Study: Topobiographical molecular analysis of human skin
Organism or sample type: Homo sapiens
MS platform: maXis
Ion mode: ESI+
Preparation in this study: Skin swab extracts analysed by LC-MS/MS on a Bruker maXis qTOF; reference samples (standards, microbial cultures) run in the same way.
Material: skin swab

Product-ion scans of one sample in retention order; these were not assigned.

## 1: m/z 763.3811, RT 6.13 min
421.2328   100, 365.1368   33, 422.2339   18, 321.1469   8, 437.0862   8, 436.0952   7, 761.2201   6, 427.1058   4,
221.0515   4, 438.0941   4

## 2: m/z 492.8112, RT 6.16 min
227.2014   100, 492.8060   85, 484.2945   52, 228.2056   43, 484.7942   37, 481.8141   35, 490.3323   25, 490.8285   24,
482.3164   21, 441.3712   12

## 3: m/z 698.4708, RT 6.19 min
227.2018   100, 681.4421   48, 682.4420   44, 698.4666   41, 401.1783   17, 399.1796   15, 534.3973   12, 228.2021   12,
343.1469   11, 400.1867   10

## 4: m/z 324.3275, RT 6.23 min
324.3258   100, 285.2801   22, 285.3260   8, 307.1753   8, 109.1008   7, 275.1535   7, 101.0393   6, 114.0834   6,
267.2712   6, 322.2344   6

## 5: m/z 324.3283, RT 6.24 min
324.3263   100, 285.2776   17, 267.2725   10, 275.1549   7, 197.1600   6, 302.1861   5, 149.0253   5, 202.1859   5,
257.1436   5, 95.0863   5

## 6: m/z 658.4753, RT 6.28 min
227.2006   100, 658.4714   81, 228.2045   25, 642.4476   21, 383.2060   17, 641.4436   12, 398.1086   12, 359.2913   10,
255.2306   10, 382.1353   10

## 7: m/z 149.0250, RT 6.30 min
149.0238   100, 121.0286   19, 130.9547   4, 122.0309   3, 106.0379   3, 106.0522   3, 132.9668   3

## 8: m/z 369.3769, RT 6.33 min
324.3264   100, 325.3283   23, 327.2012   7, 345.2025   5, 366.1385   5, 326.3340   4, 346.2111   4, 133.1021   4

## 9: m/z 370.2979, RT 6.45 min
324.3278   100, 227.1283   45, 368.4184   19, 165.0884   18, 228.1336   16, 91.0549   11, 133.0857   10, 325.3367   10,
131.0844   10, 135.1155   10

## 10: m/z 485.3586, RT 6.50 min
485.3543   100, 476.8446   94, 477.3444   69, 482.4053   53, 479.3221   35, 479.8178   29, 477.8438   23, 483.8484   22,
395.2252   20, 289.1641   17

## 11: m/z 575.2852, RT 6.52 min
575.2840   100, 163.0770   18, 149.0605   13, 573.3941   10, 239.0873   8, 105.0344   6, 193.0847   6, 571.8482   6,
572.2691   6, 496.4212   6

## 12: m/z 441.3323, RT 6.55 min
421.3520   100, 432.8092   90, 439.8241   84, 435.2953   73, 439.3832   68, 133.0838   63, 435.7912   61, 439.7665   51,
353.2096   41, 438.3782   41

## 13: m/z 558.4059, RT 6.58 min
558.4035   100, 459.2990   15, 550.3856   15, 550.8995   15, 458.7921   14, 551.3959   14, 549.8907   14, 133.0883   13,
552.8607   13, 542.7065   11

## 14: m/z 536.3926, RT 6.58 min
536.3884   100, 527.8748   26, 528.3795   19, 439.2547   14, 530.3528   11, 520.0266   10, 177.1121   9, 133.0853   9,
530.8517   8, 534.4639   8

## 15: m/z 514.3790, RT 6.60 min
514.3761   100, 505.8668   56, 512.4164   36, 133.0859   24, 508.8334   18, 506.3654   14, 508.3394   13, 415.2623   11,
414.7675   9, 177.1117   8

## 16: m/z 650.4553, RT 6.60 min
650.4493   100, 365.1373   24, 337.1046   15, 647.4490   13, 646.4598   11, 116.0797   10, 155.1001   10, 241.1346   10,
311.2691   10, 517.3279   10

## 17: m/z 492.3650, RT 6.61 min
492.3629   100, 483.8518   76, 484.3523   35, 486.3304   29, 484.8543   25, 392.7510   23, 395.2257   16, 177.1111   15,
133.0859   12, 267.1823   12

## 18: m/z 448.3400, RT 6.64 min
439.8230   100, 448.3359   61, 440.3271   57, 442.3015   39, 133.0864   38, 283.1761   38, 351.2029   34, 348.7213   34,
440.8228   33, 177.1140   19

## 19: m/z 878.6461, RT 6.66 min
878.6410   100, 781.5222   8, 861.6133   7, 133.0860   5, 327.2969   5, 240.1199   5, 193.1301   4, 521.7462   4,
834.9403   4, 184.0794   4

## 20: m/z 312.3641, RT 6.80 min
312.3626   100, 149.0572   7, 158.1557   2, 149.0228   2, 201.0144   2, 107.0886   2, 114.1386   2, 239.2377   2,
290.1655   2, 149.1358   2

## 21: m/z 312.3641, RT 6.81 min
312.3625   100, 149.0608   3, 310.2772   2, 159.1222   2, 297.2429   1, 284.6949   1, 135.0426   1, 137.0974   1,
160.9936   1, 155.1373   1

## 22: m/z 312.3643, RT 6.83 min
312.3628   100, 149.0583   3, 310.1336   2, 289.0827   1, 268.1884   1, 123.1126   1, 241.1531   1, 207.1347   1,
171.1122   1, 189.1172   1

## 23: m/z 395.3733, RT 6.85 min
195.1223   100, 377.3279   60, 133.0868   35, 196.1262   21, 378.3288   11, 159.1216   10, 184.2155   9, 379.3210   7,
189.1664   7, 135.1119   6

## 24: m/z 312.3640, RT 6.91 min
312.3624   100, 149.0613   9, 310.1345   2, 113.0960   2, 211.9872   2, 235.2008   2, 123.1148   2, 144.0579   2,
147.1020   2, 277.2766   2

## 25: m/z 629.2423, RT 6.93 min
629.2363   100, 255.2348   15, 497.9951   10, 226.0080   9, 167.0844   8, 469.3110   8, 586.6888   8, 105.0309   8,
140.0793   8, 395.2739   8

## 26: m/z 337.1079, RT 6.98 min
337.1051   100, 335.2487   10, 146.9863   5, 268.1658   4, 133.0997   4, 210.0609   4, 259.1271   4, 131.0821   3,
179.1710   3, 103.0234   3

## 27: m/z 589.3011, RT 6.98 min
589.2968   100, 569.3691   26, 297.1190   14, 469.3433   14, 151.0319   12, 282.1275   12, 551.3512   12, 546.3563   12,
587.3597   11, 131.0161   8

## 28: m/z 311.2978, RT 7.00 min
309.1319   100, 187.1212   81, 158.1207   77, 151.1150   74, 285.1850   74, 105.0717   71, 275.2814   71, 170.9953   68,
183.1609   68, 135.0450   65

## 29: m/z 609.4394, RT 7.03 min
395.3675   100, 609.4340   62, 163.0764   26, 396.3733   23, 600.9147   15, 531.3858   14, 221.1212   13, 255.2005   13,
532.3863   12, 133.0884   11

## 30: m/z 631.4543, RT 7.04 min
629.2333   100, 261.1092   35, 631.4463   22, 409.1263   21, 133.0853   18, 103.0215   10, 190.0289   10, 321.1255   10,
623.4466   10, 342.7071   9

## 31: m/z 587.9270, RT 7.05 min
587.9234   100, 578.9138   43, 133.0873   21, 582.4009   14, 579.4202   13, 579.9145   12, 177.1113   10, 409.2357   9,
523.0508   9, 509.4090   8

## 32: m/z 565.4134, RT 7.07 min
565.4103   100, 556.9019   26, 557.4025   25, 559.3746   12, 133.0865   12, 177.1112   10, 117.0908   9, 124.0814   8,
111.1193   8, 557.8978   7

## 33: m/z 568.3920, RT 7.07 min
565.4128   100, 566.4138   90, 568.3916   88, 565.9131   83, 557.4034   36, 556.8984   31, 133.0860   26, 557.9023   24,
421.2440   21, 559.3846   21

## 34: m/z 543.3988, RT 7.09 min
543.3982   100, 534.8820   42, 535.3839   22, 535.8814   12, 133.0849   11, 510.0085   8, 537.3604   8, 227.1348   7,
177.1129   7, 245.1400   5

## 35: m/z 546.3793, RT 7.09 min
543.8997   100, 546.3755   74, 544.3999   72, 543.4006   65, 534.8866   57, 537.3589   43, 535.3851   38, 535.8931   38,
333.1836   24, 439.2497   19

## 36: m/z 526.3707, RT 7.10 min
523.8617   100, 524.3611   42, 515.8469   25, 428.7584   17, 516.3542   16, 331.1655   15, 221.1393   14, 265.1585   14,
177.1137   12, 515.3522   12

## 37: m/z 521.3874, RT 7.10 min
521.3845   100, 512.8719   36, 515.3495   22, 513.3735   20, 515.8497   10, 513.8739   9, 124.0842   6, 514.3839   6,
133.0854   5, 295.6951   5

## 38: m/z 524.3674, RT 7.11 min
524.3658   100, 521.8856   86, 513.3775   74, 521.3837   53, 515.3489   44, 512.8730   38, 522.3842   37, 513.8724   20,
133.0843   19, 177.1114   14

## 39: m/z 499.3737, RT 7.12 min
499.3723   100, 490.8602   81, 491.3616   46, 493.8383   22, 493.3358   12, 497.3575   11, 491.8595   10, 133.0874   10,
177.1117   7, 494.3433   7

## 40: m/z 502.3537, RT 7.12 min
502.3506   100, 499.3725   92, 490.8593   85, 499.8754   84, 493.3366   67, 491.3589   45, 491.8550   33, 493.8358   27,
494.3339   24, 500.3285   17

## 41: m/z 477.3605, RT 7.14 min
468.8447   100, 477.3568   97, 469.3463   72, 471.3206   47, 471.8234   33, 469.8474   22, 373.2105   17, 362.2278   15,
133.0875   12, 370.7376   9

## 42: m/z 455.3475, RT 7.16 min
446.8333   100, 449.3090   82, 455.3471   61, 447.3323   58, 449.8143   37, 351.1992   22, 447.8346   22, 438.3245   17,
448.3348   17, 232.1344   16

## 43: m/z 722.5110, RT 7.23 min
722.5114   100, 718.5685   7, 719.5494   7, 720.5639   4, 163.1146   4, 125.0955   4, 337.0988   4, 720.9392   4,
126.0663   4, 129.9691   4

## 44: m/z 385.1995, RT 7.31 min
385.1970   100, 383.2759   72, 272.0688   51, 228.0804   20, 273.0674   18, 274.0711   13, 357.2074   13, 360.1843   13,
132.9964   13, 129.9690   12

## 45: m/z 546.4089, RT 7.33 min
546.4057   100, 526.4252   17, 543.3644   13, 283.2654   11, 121.0652   9, 336.1721   9, 181.0332   8, 283.2977   8,
327.2332   8, 329.2060   8

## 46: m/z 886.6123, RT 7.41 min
283.2621   100, 886.6108   59, 284.2665   15, 189.9303   10, 99.0428   9, 221.1387   9, 870.5972   9, 189.0463   9,
425.2951   8, 487.2108   8

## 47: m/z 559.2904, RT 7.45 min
559.2878   100, 142.9395   14, 556.3647   9, 479.3432   9, 125.0993   8, 455.3344   7, 237.1133   6, 279.8215   6,
311.2943   6, 435.3040   6

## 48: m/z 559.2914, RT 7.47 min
559.2894   100, 142.9381   7, 309.2811   6, 549.3569   6, 115.0751   5, 455.3291   5, 392.2870   4, 439.3303   4,
116.0839   4, 211.0965   4

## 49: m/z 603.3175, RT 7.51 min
603.3140   100, 142.9385   13, 169.0690   7, 484.3698   6, 391.2842   5, 499.3696   5, 213.1612   4, 311.2972   4,
239.0808   4, 470.2460   4

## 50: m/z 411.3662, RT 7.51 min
411.3644   100, 252.0551   11, 123.1171   10, 325.2034   9, 346.7786   9, 147.9859   8, 116.0604   8, 187.1484   8,
197.9956   8, 291.1078   8

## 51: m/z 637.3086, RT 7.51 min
637.3062   100, 337.0249   35, 581.2439   22, 393.0894   16, 151.0148   11, 501.3791   11, 260.9906   10, 163.0143   10,
338.0307   9, 239.0455   9

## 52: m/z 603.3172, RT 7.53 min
603.3140   100, 303.2268   12, 601.4269   8, 483.3638   8, 523.4156   7, 266.1217   7, 309.2450   7, 203.0887   6,
233.1501   6, 313.2787   6

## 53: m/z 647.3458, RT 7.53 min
647.3392   100, 527.3922   22, 528.3945   10, 233.0318   6, 195.0587   6, 543.3820   6, 310.1302   6, 239.0836   5,
309.1296   5, 185.1249   4

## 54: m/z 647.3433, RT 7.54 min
647.3434   100, 527.3907   15, 283.1148   6, 528.3925   5, 265.0997   4, 543.3809   4, 142.9449   3, 568.3837   3,
137.0928   3, 337.1033   3

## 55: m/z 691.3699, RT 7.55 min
691.3665   100, 571.4199   21, 572.4203   15, 239.0882   10, 591.4390   9, 399.8524   9, 309.1301   8, 688.7433   8,
590.4336   8, 95.0863   7

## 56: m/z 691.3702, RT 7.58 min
691.3665   100, 571.4182   18, 689.4863   7, 611.4249   5, 572.4140   5, 611.4777   5, 689.4511   5, 527.3858   4,
144.0818   3, 689.3958   3

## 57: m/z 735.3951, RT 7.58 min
735.3922   100, 615.4417   23, 616.4460   21, 239.0871   8, 142.9338   5, 632.4512   5, 265.1028   5, 309.2823   5,
160.9558   4, 571.4178   4

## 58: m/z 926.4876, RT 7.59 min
922.0080   100, 923.0104   99, 926.4784   54, 191.1079   51, 135.0806   30, 321.9294   19, 789.9884   18, 565.9612   15,
247.9333   15, 924.0200   15

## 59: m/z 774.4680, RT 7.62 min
677.4795   100, 678.4826   47, 679.4893   9, 659.4600   7, 672.5217   7, 233.0531   6, 680.5009   6, 298.2647   5,
355.3313   5, 673.5315   5

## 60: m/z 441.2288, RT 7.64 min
441.2249   100, 188.1275   17, 439.3206   13, 107.0866   10, 403.3307   10, 113.1002   10, 405.3536   10, 160.9886   9,
334.2286   9, 127.1155   8

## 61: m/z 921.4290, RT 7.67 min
789.9886   100, 921.4212   96, 677.9752   89, 565.9622   63, 321.9275   40, 177.0913   19, 433.9440   19, 563.9722   19,
545.9558   19, 247.9328   18

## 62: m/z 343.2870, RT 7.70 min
341.3969   100, 340.3929   28, 163.0778   20, 105.0344   19, 283.2629   13, 245.0561   9, 325.2716   9, 113.0558   8,
301.1422   8, 341.2621   8

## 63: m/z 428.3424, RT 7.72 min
428.3436   100, 142.0605   25, 233.1200   24, 219.1358   21, 281.2371   20, 149.1346   19, 145.1123   18, 215.1719   18,
303.1536   18, 403.2550   18

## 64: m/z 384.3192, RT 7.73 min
384.3151   100, 341.1801   70, 191.0031   40, 339.1650   34, 135.1213   28, 359.1929   27, 289.1099   25, 142.9790   24,
223.0794   24, 111.9845   23

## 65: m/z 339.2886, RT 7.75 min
339.2859   100, 337.1039   92, 203.0207   15, 208.9960   10, 195.1274   8, 206.9975   8, 145.1050   8, 175.0224   8,
181.0199   8, 326.8942   8

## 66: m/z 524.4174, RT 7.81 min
521.3439   100, 522.3454   68, 479.3957   41, 137.1323   26, 177.1118   23, 260.1586   22, 283.1673   22, 285.2799   22,
249.1532   20, 117.0994   19

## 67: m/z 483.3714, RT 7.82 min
483.3718   100, 481.3670   22, 227.1262   9, 107.0846   6, 141.1142   5, 189.1126   5, 125.0982   4, 221.1357   4,
480.2363   4, 435.3751   4

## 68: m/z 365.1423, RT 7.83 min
111.1131   100, 210.9609   100, 135.1167   91, 115.0091   83, 224.2093   83, 363.2528   83

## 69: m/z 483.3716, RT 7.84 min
483.3694   100, 481.3630   36, 480.3529   9, 383.3136   8, 239.1484   7, 171.1027   7, 436.3737   7, 141.1124   5,
435.3658   5, 195.1246   5

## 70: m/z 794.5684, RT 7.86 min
794.5701   100, 199.1666   12, 283.2575   12, 287.1590   12, 464.6876   12, 214.9879   12, 410.1870   12, 770.9978   12,
790.6124   12, 292.1499   11

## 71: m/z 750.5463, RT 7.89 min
750.5428   100, 231.1931   32, 173.1553   29, 743.5643   28, 357.2788   27, 747.5878   25, 269.7160   24, 289.2382   23,
746.0298   21, 487.3552   19

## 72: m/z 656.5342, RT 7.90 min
656.5298   100, 639.5053   49, 640.5021   18, 415.2481   11, 133.0878   9, 265.1682   7, 400.2360   7, 205.1451   7,
313.3081   7, 641.5137   7

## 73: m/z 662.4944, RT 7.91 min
662.4852   100, 145.1244   7, 141.1117   7, 658.5379   6, 91.0574   6, 659.2518   6, 318.1964   6, 95.0863   5,
291.1926   5, 333.2954   5

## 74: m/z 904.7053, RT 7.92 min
904.6945   100, 231.1965   18, 902.6736   18, 115.1116   11, 173.1544   9, 901.5493   9, 196.8921   7, 449.3195   7,
467.2285   6, 159.1336   6

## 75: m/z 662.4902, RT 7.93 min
662.4893   100, 659.4520   12, 659.5311   11, 658.5375   10, 345.2500   8, 478.3559   8, 209.1168   7, 263.0947   7,
323.1523   6, 476.2753   6

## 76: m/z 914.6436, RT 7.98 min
311.2950   100, 914.6393   74, 312.2988   41, 897.6030   22, 910.6384   13, 199.1706   13, 227.2051   13, 111.0446   12,
196.1005   10, 133.0836   10

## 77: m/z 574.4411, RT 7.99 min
574.4333   100, 572.3871   71, 305.1955   50, 305.2511   45, 538.0060   43, 258.2188   39, 402.3447   39, 349.2633   37,
357.2336   37, 314.2083   34

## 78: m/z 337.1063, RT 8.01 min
337.1060   100, 250.1174   7, 123.0773   5, 125.0971   5, 261.1439   5, 279.2597   5, 299.2955   5, 335.1740   5

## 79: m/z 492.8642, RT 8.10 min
492.8604   100, 484.3493   76, 481.8702   63, 484.8493   37, 482.3702   32, 115.1116   31, 490.3824   31, 173.1540   27,
243.1736   22, 272.1948   20

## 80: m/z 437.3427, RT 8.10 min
437.3404   100, 177.1117   9, 107.0886   9, 190.9040   9, 413.3015   9, 97.0623   8, 174.1397   8, 181.0948   8,
206.1059   8, 216.1819   8

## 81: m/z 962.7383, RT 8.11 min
962.7347   100, 173.1547   11, 231.1957   9, 117.0916   6, 945.6964   5, 289.2339   4, 405.3214   4, 249.2075   3,
213.1379   3, 623.3427   3

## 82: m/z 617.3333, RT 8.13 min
617.3302   100, 309.2745   11, 537.3779   9, 283.2676   9, 497.3831   9, 538.4623   8, 107.0886   7, 317.2417   7,
283.1706   7, 614.7546   7

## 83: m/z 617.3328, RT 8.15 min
617.3306   100, 497.3732   13, 239.0881   12, 397.3902   8, 539.4616   8, 615.3215   8, 177.0747   7, 255.2414   7,
307.3180   7, 572.9203   7

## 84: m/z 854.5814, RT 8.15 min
227.2003   100, 854.5757   36, 228.2020   30, 851.0481   16, 111.0417   14, 283.2633   12, 852.5581   12, 817.5104   11,
808.9863   11, 525.2991   10

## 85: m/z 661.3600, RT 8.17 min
661.3578   100, 313.2739   9, 659.4714   9, 541.4093   8, 229.1460   7, 142.9398   6, 557.4044   5, 387.2444   5,
142.0983   5, 369.7307   5

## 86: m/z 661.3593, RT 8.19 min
661.3573   100, 659.4738   12, 541.4067   11, 542.4103   7, 265.1008   6, 239.0890   4, 516.3110   3, 537.3708   3,
659.1395   3, 467.3719   3

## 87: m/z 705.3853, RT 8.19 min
705.3835   100, 586.4338   28, 585.4355   23, 365.1393   20, 603.4544   9, 337.0988   9, 703.4872   9, 142.9375   9,
287.1465   7, 265.1788   7

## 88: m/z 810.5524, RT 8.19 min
227.2005   100, 810.5493   40, 228.2026   16, 802.5291   8, 133.0877   7, 199.1693   6, 221.1090   6, 807.5703   6,
527.4842   6, 271.2283   6

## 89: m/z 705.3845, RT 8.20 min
705.3820   100, 585.4315   18, 586.4345   6, 587.4376   4, 605.4636   4, 343.9114   3, 227.1977   3, 309.1283   3,
405.3031   3, 703.4613   3

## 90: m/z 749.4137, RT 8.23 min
749.4055   100, 629.4606   31, 648.4692   14, 747.4572   14, 227.1984   13, 173.1552   12, 630.4635   12, 231.1967   8,
233.1744   8, 647.4791   8

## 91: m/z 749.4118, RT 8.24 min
749.4093   100, 629.4586   58, 227.2020   27, 630.4629   16, 648.4703   11, 747.4949   9, 173.1554   9, 298.7417   8,
195.0643   8, 365.1307   7

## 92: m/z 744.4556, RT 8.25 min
647.4693   100, 227.2002   55, 648.4716   42, 737.0077   15, 629.4560   13, 234.1743   11, 175.1329   11, 663.4370   10,
649.4758   9, 469.2429   9

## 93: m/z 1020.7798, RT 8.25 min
1020.7786   100, 173.1525   17, 231.1992   7, 270.2567   7, 881.4865   6, 1002.1596   6, 128.1171   6, 583.3128   5,
99.0547   5, 157.9932   5

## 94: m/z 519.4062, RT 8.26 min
510.8937   100, 511.3931   60, 519.4077   54, 173.1556   27, 115.1149   25, 511.8981   18, 513.3693   15, 175.1323   15,
513.8714   14, 233.1746   13

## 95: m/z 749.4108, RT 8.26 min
749.4084   100, 629.4617   32, 227.2007   19, 746.9886   12, 630.4620   10, 228.2035   7, 648.4795   7, 669.4508   6,
747.4965   6, 631.4764   5

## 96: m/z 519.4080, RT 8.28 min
510.8923   100, 511.3939   73, 519.4062   66, 513.3713   63, 173.1530   30, 115.1124   21, 231.1958   21, 513.8721   20,
298.7419   18, 233.1740   16

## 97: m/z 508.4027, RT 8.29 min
173.1539   100, 231.1956   34, 175.1338   32, 115.1134   26, 449.7894   24, 289.2358   23, 117.0905   22, 405.3196   20,
261.2181   18, 125.0959   18

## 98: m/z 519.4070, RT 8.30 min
519.4045   100, 510.8931   75, 511.3947   44, 173.1534   44, 513.3695   33, 115.1127   19, 269.7213   17, 511.8952   16,
298.7412   13, 231.1959   12

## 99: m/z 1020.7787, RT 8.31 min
1020.7756   100, 173.1527   11, 115.1121   5, 231.1961   5, 289.2396   3, 1018.7159   3, 117.0913   2, 1003.7451   2,
1018.6598   2, 309.8920   2

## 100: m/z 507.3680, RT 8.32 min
507.3639   100, 175.1322   19, 231.1908   17, 115.1113   11, 173.1538   10, 159.1397   8, 176.1366   8, 333.2241   7,
315.7962   7, 475.8280   7
